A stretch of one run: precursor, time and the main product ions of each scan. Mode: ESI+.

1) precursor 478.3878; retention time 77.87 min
433.3075 ; intensité 100
460.3637 ; intensité 20
461.3014 ; intensité 15
478.3897 ; intensité 16

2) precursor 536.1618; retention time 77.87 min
100.1116 ; intensité 9
149.0440 ; intensité 53
167.0544 ; intensité 12
221.0828 ; intensité 12
223.0621 ; intensité 10
225.0421 ; intensité 4
239.0939 ; intensité 5
281.0495 ; intensité 75
299.0601 ; intensité 100
326.9638 ; intensité 5
341.0157 ; intensité 9
344.9742 ; intensité 24
359.0266 ; intensité 15
415.0344 ; intensité 44
476.8676 ; intensité 4

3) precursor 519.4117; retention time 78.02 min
151.0785 ; intensité 5
255.1608 ; intensité 6
419.1107 ; intensité 5
420.3914 ; intensité 9
431.4249 ; intensité 5
443.3837 ; intensité 5
445.2799 ; intensité 10
456.4476 ; intensité 4
457.5210 ; intensité 7
459.3723 ; intensité 12
461.3309 ; intensité 18
474.4558 ; intensité 6
483.4713 ; intensité 7
484.4021 ; intensité 5
500.4597 ; intensité 8
501.4295 ; intensité 100
502.2967 ; intensité 19
503.1863 ; intensité 8

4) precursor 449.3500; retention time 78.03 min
85.0983 ; intensité 27
99.0848 ; intensité 19
141.1234 ; intensité 66
142.1214 ; intensité 66
143.1226 ; intensité 13
148.9801 ; intensité 10
289.1201 ; intensité 44
290.1948 ; intensité 98
291.1731 ; intensité 100
307.2956 ; intensité 7
308.2035 ; intensité 25
309.3064 ; intensité 32
389.2613 ; intensité 12
391.3586 ; intensité 11
430.4349 ; intensité 8
431.4090 ; intensité 87
432.3195 ; intensité 17
433.1389 ; intensité 13

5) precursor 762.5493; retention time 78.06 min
184.0143 ; intensité 39
607.4214 ; intensité 10
663.4965 ; intensité 100
744.6925 ; intensité 5

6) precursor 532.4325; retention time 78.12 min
350.3790 ; intensité 4
391.2965 ; intensité 5
403.2620 ; intensité 5
433.3937 ; intensité 47
456.5073 ; intensité 6
469.4153 ; intensité 6
472.7216 ; intensité 8
474.3573 ; intensité 11
487.2914 ; intensité 7
496.4947 ; intensité 6
497.3959 ; intensité 9
514.4382 ; intensité 43
515.3965 ; intensité 100

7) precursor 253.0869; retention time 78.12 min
100.1117 ; intensité 7
108.9260 ; intensité 70
109.1006 ; intensité 4
116.9674 ; intensité 9
126.9364 ; intensité 15
132.9622 ; intensité 22
150.9730 ; intensité 6
168.9830 ; intensité 100
195.0349 ; intensité 7
211.0296 ; intensité 19

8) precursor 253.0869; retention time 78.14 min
169.0215 ; intensité 7
193.0692 ; intensité 17
195.0206 ; intensité 18
207.1618 ; intensité 7
211.0147 ; intensité 100
217.2639 ; intensité 10
235.1643 ; intensité 59

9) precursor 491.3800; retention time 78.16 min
379.4478 ; intensité 5
391.8399 ; intensité 12
392.4435 ; intensité 12
403.3061 ; intensité 10
417.3478 ; intensité 7
431.3813 ; intensité 13
433.4398 ; intensité 17
435.3185 ; intensité 6
445.4577 ; intensité 12
446.3802 ; intensité 11
449.3077 ; intensité 7
450.2923 ; intensité 5
455.3980 ; intensité 11
472.3960 ; intensité 8
473.4149 ; intensité 100
474.3588 ; intensité 19
475.3185 ; intensité 6
482.8609 ; intensité 8

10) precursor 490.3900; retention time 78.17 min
122.9201 ; intensité 6
164.1463 ; intensité 6
391.2084 ; intensité 100
401.9864 ; intensité 6
409.3360 ; intensité 7
416.3816 ; intensité 7
427.3665 ; intensité 9
430.2267 ; intensité 16
431.1102 ; intensité 4
432.3343 ; intensité 8
434.2958 ; intensité 5
445.2907 ; intensité 53
446.3511 ; intensité 6
455.0458 ; intensité 14
471.4771 ; intensité 4
472.4091 ; intensité 73
473.3723 ; intensité 34
481.8930 ; intensité 6

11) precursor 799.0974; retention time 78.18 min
100.1115 ; intensité 15
146.9811 ; intensité 7
184.0720 ; intensité 100
185.0742 ; intensité 6
314.9210 ; intensité 8
428.0601 ; intensité 5
429.0625 ; intensité 28
593.5827 ; intensité 6
739.5527 ; intensité 9
740.5555 ; intensité 5

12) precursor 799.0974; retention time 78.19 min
183.9584 ; intensité 33
429.1595 ; intensité 13
525.5115 ; intensité 10
586.9109 ; intensité 8
657.7096 ; intensité 21
658.5819 ; intensité 10
738.6869 ; intensité 10
739.5972 ; intensité 100
740.6448 ; intensité 49
741.5703 ; intensité 11
752.7776 ; intensité 8
755.4553 ; intensité 17
756.6323 ; intensité 10
763.7972 ; intensité 9
765.5317 ; intensité 13
766.5518 ; intensité 10
780.7257 ; intensité 50
781.6530 ; intensité 71

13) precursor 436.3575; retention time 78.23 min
100.1078 ; intensité 41
323.0511 ; intensité 4
390.3107 ; intensité 4
391.2695 ; intensité 100
418.3442 ; intensité 18
419.2818 ; intensité 5

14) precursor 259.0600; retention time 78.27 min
117.1448 ; intensité 17
151.0279 ; intensité 11
164.1226 ; intensité 8
175.1180 ; intensité 10
177.1153 ; intensité 7
185.0016 ; intensité 16
189.1989 ; intensité 15
197.1766 ; intensité 9
199.1189 ; intensité 39
201.0915 ; intensité 26
211.1640 ; intensité 13
213.1487 ; intensité 22
217.0622 ; intensité 28
227.1732 ; intensité 11
231.1559 ; intensité 20
240.2184 ; intensité 12
241.1500 ; intensité 100
242.0765 ; intensité 61

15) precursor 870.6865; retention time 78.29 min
183.9677 ; intensité 100
573.6012 ; intensité 5
810.7579 ; intensité 6
812.6830 ; intensité 7
834.8284 ; intensité 5
835.8451 ; intensité 5
852.1281 ; intensité 11
852.8710 ; intensité 26
853.8765 ; intensité 16

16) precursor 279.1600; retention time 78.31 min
123.1147 ; intensité 4
137.0735 ; intensité 4
148.9748 ; intensité 19
167.0148 ; intensité 10
195.2464 ; intensité 4
204.9924 ; intensité 100
219.1812 ; intensité 6
223.1538 ; intensité 5
233.1775 ; intensité 7
237.1334 ; intensité 5
243.1359 ; intensité 8
261.1716 ; intensité 54
262.0498 ; intensité 9

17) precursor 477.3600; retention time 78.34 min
195.0986 ; intensité 5
255.0302 ; intensité 4
271.1608 ; intensité 5
294.9820 ; intensité 7
305.3070 ; intensité 5
329.2313 ; intensité 5
370.1909 ; intensité 18
389.3456 ; intensité 5
403.3257 ; intensité 9
417.2978 ; intensité 11
419.4075 ; intensité 15
421.3060 ; intensité 10
431.4595 ; intensité 7
433.4255 ; intensité 5
441.3474 ; intensité 8
458.3361 ; intensité 4
459.4453 ; intensité 100
460.2358 ; intensité 51

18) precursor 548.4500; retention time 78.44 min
305.1808 ; intensité 11
306.1915 ; intensité 11
418.2367 ; intensité 15
447.4589 ; intensité 6
448.3892 ; intensité 19
449.3933 ; intensité 59
461.4161 ; intensité 10
475.5218 ; intensité 12
488.4979 ; intensité 17
490.4052 ; intensité 19
491.4322 ; intensité 8
493.3727 ; intensité 8
502.4601 ; intensité 7
503.4564 ; intensité 14
512.8357 ; intensité 12
513.5042 ; intensité 13
530.3669 ; intensité 100
531.4370 ; intensité 48

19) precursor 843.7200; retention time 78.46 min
184.0234 ; intensité 100
783.8325 ; intensité 7
784.7968 ; intensité 4
825.7189 ; intensité 45

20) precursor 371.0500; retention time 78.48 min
128.9919 ; intensité 15
146.9632 ; intensité 12
194.9943 ; intensité 20
241.0712 ; intensité 17
259.1642 ; intensité 39
268.3081 ; intensité 5
283.1355 ; intensité 8
294.9934 ; intensité 7
311.0797 ; intensité 12
313.0450 ; intensité 6
328.9912 ; intensité 100
352.2556 ; intensité 11
353.1602 ; intensité 31
354.2920 ; intensité 7
355.1096 ; intensité 99
355.8548 ; intensité 4

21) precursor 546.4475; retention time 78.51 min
447.3357 ; intensité 100
528.4682 ; intensité 11
529.4084 ; intensité 16

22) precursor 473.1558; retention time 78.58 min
100.1115 ; intensité 5
103.0748 ; intensité 12
116.9672 ; intensité 19
195.0346 ; intensité 100
237.0814 ; intensité 39
361.1546 ; intensité 7
417.2166 ; intensité 12

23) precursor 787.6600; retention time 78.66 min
184.0258 ; intensité 100
727.6028 ; intensité 8
769.0663 ; intensité 7
769.8059 ; intensité 40

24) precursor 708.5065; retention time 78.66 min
184.0720 ; intensité 16
185.0760 ; intensité 5
439.2006 ; intensité 22
495.2626 ; intensité 100
551.3246 ; intensité 40
607.3874 ; intensité 7

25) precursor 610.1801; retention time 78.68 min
100.1116 ; intensité 5
149.0439 ; intensité 18
221.0828 ; intensité 30
239.0933 ; intensité 12
266.9970 ; intensité 5
281.0493 ; intensité 14
283.2611 ; intensité 8
285.0078 ; intensité 32
299.0598 ; intensité 19
344.9747 ; intensité 5
355.0676 ; intensité 100
400.9820 ; intensité 12
415.0345 ; intensité 8
418.9930 ; intensité 7

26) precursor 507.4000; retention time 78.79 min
447.4054 ; intensité 10
448.4925 ; intensité 10
449.6551 ; intensité 18
461.3381 ; intensité 13
462.3619 ; intensité 100
471.3631 ; intensité 8
489.4444 ; intensité 54
490.3086 ; intensité 13

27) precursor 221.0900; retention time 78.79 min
102.9520 ; intensité 2
104.9676 ; intensité 5
116.9677 ; intensité 3
118.9832 ; intensité 47
132.9987 ; intensité 3
161.0298 ; intensité 38
179.0404 ; intensité 12
221.0868 ; intensité 100

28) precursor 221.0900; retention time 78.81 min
107.1008 ; intensité 5
119.1585 ; intensité 5
121.1211 ; intensité 4
123.1417 ; intensité 11
138.0784 ; intensité 5
147.1449 ; intensité 11
149.1799 ; intensité 5
151.1787 ; intensité 8
161.0094 ; intensité 45
163.0837 ; intensité 13
164.1205 ; intensité 6
165.1458 ; intensité 12
179.0516 ; intensité 20
193.2006 ; intensité 14
203.1259 ; intensité 100
204.0880 ; intensité 10

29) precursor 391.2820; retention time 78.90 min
113.0598 ; intensité 34
148.9321 ; intensité 94
166.9687 ; intensité 22
260.9742 ; intensité 24
279.0975 ; intensité 100
373.2656 ; intensité 11

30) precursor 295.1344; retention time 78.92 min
122.9897 ; intensité 8
137.0265 ; intensité 5
149.1432 ; intensité 8
177.1715 ; intensité 4
206.9875 ; intensité 29
221.1805 ; intensité 6
235.1001 ; intensité 13
237.0191 ; intensité 100
249.1576 ; intensité 5
253.1463 ; intensité 7
259.1587 ; intensité 12
267.2439 ; intensité 8
276.3186 ; intensité 5
277.1752 ; intensité 77
278.1640 ; intensité 10

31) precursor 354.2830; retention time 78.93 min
103.0397 ; intensité 100
175.0206 ; intensité 70
337.2163 ; intensité 30

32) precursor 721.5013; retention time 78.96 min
184.0563 ; intensité 81
445.3832 ; intensité 14
459.3609 ; intensité 12
507.3453 ; intensité 17
515.4404 ; intensité 15
575.5984 ; intensité 22
597.6649 ; intensité 14
623.5345 ; intensité 19
658.7473 ; intensité 11
661.5963 ; intensité 100
663.5343 ; intensité 23
665.5273 ; intensité 13
675.6509 ; intensité 11
686.4581 ; intensité 12
689.6440 ; intensité 11
702.8162 ; intensité 35
703.6693 ; intensité 77
704.7910 ; intensité 23

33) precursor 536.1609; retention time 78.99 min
100.1116 ; intensité 8
149.0440 ; intensité 59
167.0544 ; intensité 14
221.0829 ; intensité 11
223.0623 ; intensité 11
225.0415 ; intensité 5
239.0931 ; intensité 5
281.0496 ; intensité 75
299.0602 ; intensité 100
326.9644 ; intensité 6
341.0162 ; intensité 9
344.9742 ; intensité 26
359.0266 ; intensité 15
415.0343 ; intensité 42
417.8545 ; intensité 8
476.8674 ; intensité 5

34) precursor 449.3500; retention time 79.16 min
85.1070 ; intensité 27
99.1233 ; intensité 17
100.0697 ; intensité 11
141.1042 ; intensité 68
142.1314 ; intensité 49
143.1134 ; intensité 14
289.0938 ; intensité 36
290.1494 ; intensité 71
291.1523 ; intensité 100
307.2477 ; intensité 9
308.1973 ; intensité 26
309.2113 ; intensité 31
389.3557 ; intensité 18
391.4134 ; intensité 8
413.4530 ; intensité 8
431.3972 ; intensité 71
432.3258 ; intensité 14
433.1955 ; intensité 8

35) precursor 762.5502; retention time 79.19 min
183.9687 ; intensité 45
607.4469 ; intensité 6
663.4768 ; intensité 100
744.0835 ; intensité 5
744.9927 ; intensité 4

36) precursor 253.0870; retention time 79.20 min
100.1117 ; intensité 7
108.9259 ; intensité 71
109.1005 ; intensité 5
116.9673 ; intensité 9
126.9363 ; intensité 15
132.9621 ; intensité 20
150.9722 ; intensité 5
168.9829 ; intensité 100
195.0349 ; intensité 8
211.0294 ; intensité 17

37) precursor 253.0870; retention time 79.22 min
168.9428 ; intensité 8
179.1344 ; intensité 5
193.0112 ; intensité 13
194.9932 ; intensité 25
195.9671 ; intensité 5
197.0934 ; intensité 6
207.1826 ; intensité 7
210.9427 ; intensité 100
217.1266 ; intensité 10
235.1294 ; intensité 62
236.1657 ; intensité 4

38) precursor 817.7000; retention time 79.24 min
183.9906 ; intensité 100
184.9956 ; intensité 18
186.0052 ; intensité 4
632.5475 ; intensité 5
757.5430 ; intensité 5
798.9093 ; intensité 8
799.7578 ; intensité 28
800.6893 ; intensité 4

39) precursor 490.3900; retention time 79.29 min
95.0852 ; intensité 5
100.1116 ; intensité 100

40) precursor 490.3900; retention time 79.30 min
100.0866 ; intensité 7
371.3752 ; intensité 9
385.1683 ; intensité 7
391.2874 ; intensité 86
405.2421 ; intensité 7
427.0809 ; intensité 11
430.2852 ; intensité 20
431.3603 ; intensité 14
432.3344 ; intensité 15
445.3233 ; intensité 56
446.3073 ; intensité 8
454.4667 ; intensité 9
455.3453 ; intensité 23
471.4701 ; intensité 8
472.4396 ; intensité 100
473.3080 ; intensité 64
474.2294 ; intensité 7
482.0133 ; intensité 7

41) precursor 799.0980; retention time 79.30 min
100.1119 ; intensité 8
124.9996 ; intensité 6
146.9811 ; intensité 13
184.0720 ; intensité 100
185.0760 ; intensité 11
314.9230 ; intensité 6
427.0625 ; intensité 5
428.0608 ; intensité 6
429.0623 ; intensité 29
593.5833 ; intensité 9
739.5529 ; intensité 12

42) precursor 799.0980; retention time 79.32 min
184.0211 ; intensité 30
429.1495 ; intensité 7
511.4422 ; intensité 7
525.4985 ; intensité 8
553.5533 ; intensité 7
605.2318 ; intensité 8
656.7307 ; intensité 7
657.6934 ; intensité 17
658.6653 ; intensité 7
737.8912 ; intensité 8
738.7096 ; intensité 12
739.6366 ; intensité 100
740.6154 ; intensité 35
755.6224 ; intensité 15
756.5757 ; intensité 12
763.7467 ; intensité 7
780.7644 ; intensité 37
781.7126 ; intensité 62

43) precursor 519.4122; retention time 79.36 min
123.0645 ; intensité 5
253.2058 ; intensité 6
281.1281 ; intensité 5
313.2853 ; intensité 5
325.2385 ; intensité 5
387.3260 ; intensité 10
420.2968 ; intensité 7
445.2080 ; intensité 14
459.3461 ; intensité 20
461.3929 ; intensité 19
473.4334 ; intensité 5
474.3653 ; intensité 7
483.3847 ; intensité 14
484.3371 ; intensité 6
500.4682 ; intensité 11
501.4602 ; intensité 100
502.3749 ; intensité 21
503.2166 ; intensité 8

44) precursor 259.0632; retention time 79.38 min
144.9866 ; intensité 6
149.1546 ; intensité 9
157.0281 ; intensité 15
173.1971 ; intensité 8
177.1894 ; intensité 6
185.1984 ; intensité 23
187.1010 ; intensité 11
188.1460 ; intensité 7
202.9363 ; intensité 23
211.0718 ; intensité 9
213.2602 ; intensité 18
215.2422 ; intensité 8
217.0203 ; intensité 37
223.0753 ; intensité 10
224.1307 ; intensité 6
231.2735 ; intensité 27
241.1328 ; intensité 100
242.1590 ; intensité 48

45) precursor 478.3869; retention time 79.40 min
418.2431 ; intensité 5
433.3316 ; intensité 100
460.4378 ; intensité 22
461.3008 ; intensité 17

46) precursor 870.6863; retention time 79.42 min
184.0151 ; intensité 100
575.6035 ; intensité 6
685.5328 ; intensité 11
785.5470 ; intensité 5
810.7416 ; intensité 10
811.6346 ; intensité 7
812.7559 ; intensité 11
834.9503 ; intensité 5
852.2766 ; intensité 20
852.9844 ; intensité 30
853.9121 ; intensité 13

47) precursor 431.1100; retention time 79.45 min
98.9837 ; intensité 100
208.9517 ; intensité 34
210.9488 ; intensité 16
316.9241 ; intensité 6
320.9172 ; intensité 6
343.0135 ; intensité 5
361.0244 ; intensité 7

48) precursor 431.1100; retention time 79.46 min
208.8826 ; intensité 10
210.9493 ; intensité 6
237.0356 ; intensité 43
318.8964 ; intensité 51
320.8979 ; intensité 100
341.1125 ; intensité 4
343.0525 ; intensité 19
371.0594 ; intensité 5
413.2791 ; intensité 17
414.2962 ; intensité 5

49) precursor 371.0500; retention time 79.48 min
116.9674 ; intensité 14
195.0347 ; intensité 100
268.9482 ; intensité 8
310.9951 ; intensité 11
329.0054 ; intensité 11
353.0415 ; intensité 4
371.0523 ; intensité 6

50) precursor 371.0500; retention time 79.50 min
100.0904 ; intensité 4
129.0619 ; intensité 12
146.9785 ; intensité 11
194.9860 ; intensité 16
241.0998 ; intensité 14
259.1503 ; intensité 40
268.2491 ; intensité 6
283.0493 ; intensité 6
294.9027 ; intensité 9
310.9030 ; intensité 12
329.0090 ; intensité 78
352.3076 ; intensité 7
353.1569 ; intensité 26
354.1956 ; intensité 5
355.0526 ; intensité 100
355.6774 ; intensité 5

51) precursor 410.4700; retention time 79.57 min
123.1248 ; intensité 7
216.9784 ; intensité 64
217.8871 ; intensité 7
222.1852 ; intensité 6
311.2517 ; intensité 6
336.2474 ; intensité 8
347.2982 ; intensité 6
350.2804 ; intensité 24
351.1798 ; intensité 8
352.1976 ; intensité 5
365.2920 ; intensité 11
366.3257 ; intensité 5
369.0781 ; intensité 11
374.3733 ; intensité 10
375.2761 ; intensité 10
382.3867 ; intensité 5
392.2780 ; intensité 100
393.3326 ; intensité 54

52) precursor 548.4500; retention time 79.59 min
305.1775 ; intensité 8
306.2569 ; intensité 7
341.2798 ; intensité 8
418.3380 ; intensité 10
448.4508 ; intensité 15
449.4618 ; intensité 43
475.5268 ; intensité 18
488.4655 ; intensité 14
489.4006 ; intensité 8
490.4214 ; intensité 15
491.1356 ; intensité 8
493.3661 ; intensité 11
503.3842 ; intensité 9
512.4532 ; intensité 10
513.4633 ; intensité 11
529.7972 ; intensité 18
530.5529 ; intensité 100
531.5144 ; intensité 39

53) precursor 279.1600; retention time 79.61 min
123.1282 ; intensité 4
148.9803 ; intensité 18
151.0240 ; intensité 5
165.1294 ; intensité 4
167.0089 ; intensité 10
205.0078 ; intensité 100
219.1861 ; intensité 6
221.0546 ; intensité 10
223.1510 ; intensité 5
237.0283 ; intensité 9
243.2068 ; intensité 9
251.2127 ; intensité 5
261.1470 ; intensité 64
262.2182 ; intensité 6

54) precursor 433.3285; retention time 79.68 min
99.0765 ; intensité 14
127.0502 ; intensité 58
141.0044 ; intensité 67
148.9195 ; intensité 21
208.9777 ; intensité 4
210.9188 ; intensité 4
275.0849 ; intensité 100
289.0770 ; intensité 96
293.1411 ; intensité 25
307.1023 ; intensité 30
318.9030 ; intensité 6
320.9018 ; intensité 49
322.8939 ; intensité 39
415.3510 ; intensité 18
416.2819 ; intensité 6

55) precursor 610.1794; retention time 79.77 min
100.1114 ; intensité 4
149.0438 ; intensité 19
221.0828 ; intensité 31
239.0931 ; intensité 14
266.9970 ; intensité 5
281.0494 ; intensité 16
283.2613 ; intensité 11
285.0078 ; intensité 39
299.0599 ; intensité 21
344.9744 ; intensité 6
355.0674 ; intensité 100
400.9817 ; intensité 13
415.0335 ; intensité 9
418.9922 ; intensité 8

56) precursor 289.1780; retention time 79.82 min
97.0640 ; intensité 4
106.0857 ; intensité 53
107.0888 ; intensité 13
116.9082 ; intensité 17
116.9676 ; intensité 4
144.9393 ; intensité 12
162.9729 ; intensité 6
172.9704 ; intensité 100
174.9135 ; intensité 69
177.0666 ; intensité 5
179.0708 ; intensité 5
190.9809 ; intensité 7
227.1991 ; intensité 9
228.2023 ; intensité 22
229.0329 ; intensité 21
232.9915 ; intensité 5
271.2039 ; intensité 4
271.2422 ; intensité 5

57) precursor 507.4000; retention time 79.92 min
447.4395 ; intensité 16
448.2636 ; intensité 5
449.2336 ; intensité 10
450.0288 ; intensité 14
461.4501 ; intensité 17
462.3872 ; intensité 100
471.4872 ; intensité 8
488.5955 ; intensité 5
489.4632 ; intensité 73
490.4348 ; intensité 8

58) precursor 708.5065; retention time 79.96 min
100.1114 ; intensité 6
184.0720 ; intensité 32
185.0758 ; intensité 8
439.1977 ; intensité 6
448.8042 ; intensité 6
495.2626 ; intensité 66
514.8841 ; intensité 11
540.8794 ; intensité 4
542.8805 ; intensité 6
551.3243 ; intensité 100
607.3870 ; intensité 59
622.8023 ; intensité 6
663.4467 ; intensité 12

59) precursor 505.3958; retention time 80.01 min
123.0361 ; intensité 7
263.3160 ; intensité 8
275.3450 ; intensité 4
309.1465 ; intensité 5
365.3798 ; intensité 6
393.3422 ; intensité 5
429.3312 ; intensité 9
443.5311 ; intensité 6
445.3602 ; intensité 19
447.2603 ; intensité 31
449.2648 ; intensité 8
459.5007 ; intensité 11
460.3721 ; intensité 6
469.4031 ; intensité 9
486.3382 ; intensité 11
487.4168 ; intensité 100
488.4068 ; intensité 17
496.7885 ; intensité 13

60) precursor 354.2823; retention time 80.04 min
103.0639 ; intensité 100
175.0570 ; intensité 65
337.2695 ; intensité 31

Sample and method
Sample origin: Mus musculus
Acquired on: LTQ Orbitrap Velos
Run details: time: 7 days; material: lung; method: lipidomics LC-MS/MS positive mode, LTQ Orbitrap Velos
Project: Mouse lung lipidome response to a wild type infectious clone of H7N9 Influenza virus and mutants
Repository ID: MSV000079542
